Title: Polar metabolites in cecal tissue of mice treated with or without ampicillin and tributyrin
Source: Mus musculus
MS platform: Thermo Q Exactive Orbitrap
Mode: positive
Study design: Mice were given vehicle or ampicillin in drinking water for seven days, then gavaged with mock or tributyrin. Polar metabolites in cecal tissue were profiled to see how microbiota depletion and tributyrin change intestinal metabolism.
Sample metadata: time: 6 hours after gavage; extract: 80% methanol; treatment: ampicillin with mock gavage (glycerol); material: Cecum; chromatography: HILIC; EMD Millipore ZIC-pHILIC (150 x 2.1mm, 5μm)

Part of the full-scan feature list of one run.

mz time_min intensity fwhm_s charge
527.158 15.64 7.0e6 20 1
543.132 15.64 3.1e6 20 1
489.115 15.67 4.7e6 14 1
689.211 15.76 1.4e6 19 1
457.167 15.79 1.1e6 19 1
276.119 15.82 2.2e6 15 1
173.021 15.85 2.6e6 15 1
205.082 15.88 3.6e6 13 1
231.098 15.88 2.3e6 15 1
560.079 15.92 3.0e6 15 1
293.098 15.98 2.7e6 13 1
233.150 15.98 1.7e6 13 1
325.043 15.98 9.5e5 13 1
203.150 16.01 4.7e6 20 1
191.066 16.04 1.7e6 15 1
428.037 16.07 2.3e6 18 1
639.072 16.11 2.6e6 15 1
845.150 16.14 9.9e5 13 1
212.043 16.16 1.5e8 14 1
132.077 16.16 1.6e7 20 1
423.079 16.16 1.2e7 13 1
213.040 16.16 1.6e6 14 -
634.114 16.17 4.8e6 13 1
608.089 16.17 3.2e6 16 1
204.087 16.19 1.5e6 16 1
179.128 16.22 3.3e6 26 -
357.249 16.22 3.3e6 24 1
324.059 16.22 1.1e6 16 1
615.154 16.23 1.7e6 15 1
296.098 16.28 2.3e6 24 -
353.062 16.28 1.6e6 15 1
142.026 16.31 7.8e6 21 1
175.144 16.31 4.4e6 17 1
192.032 16.31 2.8e6 20 -
278.087 16.31 8.9e5 22 -
472.166 16.32 1.0e6 15 1
114.066 16.37 3.0e7 63 -
373.244 16.41 1.5e6 21 1
242.642 16.44 5.0e6 17 2
187.126 16.44 1.5e6 21 2
337.172 16.44 8.7e5 19 1
689.211 16.44 2.5e6 13 1
156.077 16.47 9.0e5 21 1
161.128 16.50 2.2e6 13 1
115.069 16.50 1.3e6 68 -
338.076 16.57 1.6e6 19 1
321.129 16.57 8.9e5 17 1
324.059 16.69 1.1e6 15 1
447.068 16.76 1.0e6 15 1
527.158 16.76 9.7e5 25 1
570.805 16.79 1.5e6 24 1
570.554 16.79 1.3e6 22 2
132.077 16.81 4.1e6 7 1
258.110 16.81 1.3e6 7 -
147.076 16.81 1.1e6 7 -
189.160 16.84 1.1e7 20 1
522.203 16.85 4.1e6 20 1
684.255 16.91 3.4e7 16 1
505.176 16.91 4.8e6 18 1
487.165 16.91 2.7e6 18 1
205.118 16.93 1.6e6 14 1
689.210 16.97 4.4e6 23 1
705.184 16.97 2.0e6 23 1
708.358 17.00 3.2e6 18 2
708.108 17.03 2.1e6 20 2
171.113 17.05 1.6e6 195 -
508.003 17.15 7.6e6 16 1
212.095 17.23 1.3e7 171 1
584.089 17.30 1.6e6 17 1
364.065 17.36 1.1e6 15 1
188.116 17.42 3.6e6 15 2
375.224 17.42 9.8e5 17 1
327.596 17.52 3.3e6 15 2
654.186 17.52 1.4e6 15 1
744.083 17.52 1.2e6 15 1
246.181 17.65 1.2e7 19 1
277.103 17.77 1.8e6 14 1
309.165 17.77 1.2e6 29 1
846.308 17.78 9.3e5 17 1
263.087 17.87 2.2e6 15 1
537.099 17.91 2.6e6 15 2
746.098 17.91 1.6e6 15 1
191.139 17.97 9.0e5 21 1
60.056 18.03 8.4e6 47 -
161.128 18.16 1.2e7 20 1
84.911 18.16 2.9e6 22 -
86.909 18.16 1.2e6 22 -
471.218 18.16 1.3e7 13 1
144.102 18.19 9.1e5 20 1
651.114 18.22 4.8e6 16 1
613.159 18.25 3.5e7 16 1
509.174 18.25 4.9e6 9 1
307.083 18.28 9.7e6 15 2
250.051 18.34 5.2e6 17 1
94.929 18.59 2.6e7 27 -
176.875 18.59 1.8e7 23 1
96.928 18.59 4.2e6 27 -
276.832 18.59 1.1e6 19 1
122.924 18.66 2.6e6 31 -
232.842 18.66 1.4e6 21 -
216.868 18.82 9.9e5 12 -
160.901 18.85 9.9e6 13 1
200.894 18.88 1.3e6 13 -
78.956 18.91 7.3e6 15 -
144.927 18.94 1.1e7 17 1
184.920 18.98 1.7e6 15 -
128.953 19.14 3.0e7 23 1
90.976 19.14 8.0e6 23 1
62.982 19.14 6.7e6 27 -
64.016 19.14 5.9e6 31 1
168.946 19.14 4.1e6 21 1
198.956 19.14 1.9e6 21 -
234.918 19.14 1.8e6 19 1
196.941 19.14 1.6e6 21 1
236.933 19.14 1.3e6 19 1
158.964 19.14 1.2e6 21 -
147.113 19.23 9.3e6 15 1
130.086 19.23 2.2e6 17 1
234.077 19.26 8.8e5 46 1
175.119 19.68 4.6e7 31 1
185.127 19.68 7.1e6 27 -
212.095 19.71 4.6e6 452 1
90.091 20.93 2.0e6 475 1
132.077 21.72 2.0e7 8 -
250.051 21.72 1.8e6 8 1
175.119 21.72 1.4e6 8 -
147.076 21.72 1.0e6 8 -
90.055 21.72 9.8e5 382 1
188.176 22.71 6.8e6 42 -
132.077 25.66 9.6e5 8 -
88.112 26.39 1.3e6 481 1
79.021 26.39 1.2e6 490 1
74.096 26.39 9.4e5 621 -
102.128 26.48 9.5e5 512 -
100.112 26.78 1.9e6 524 -
276.196 26.92 1.6e6 14 1
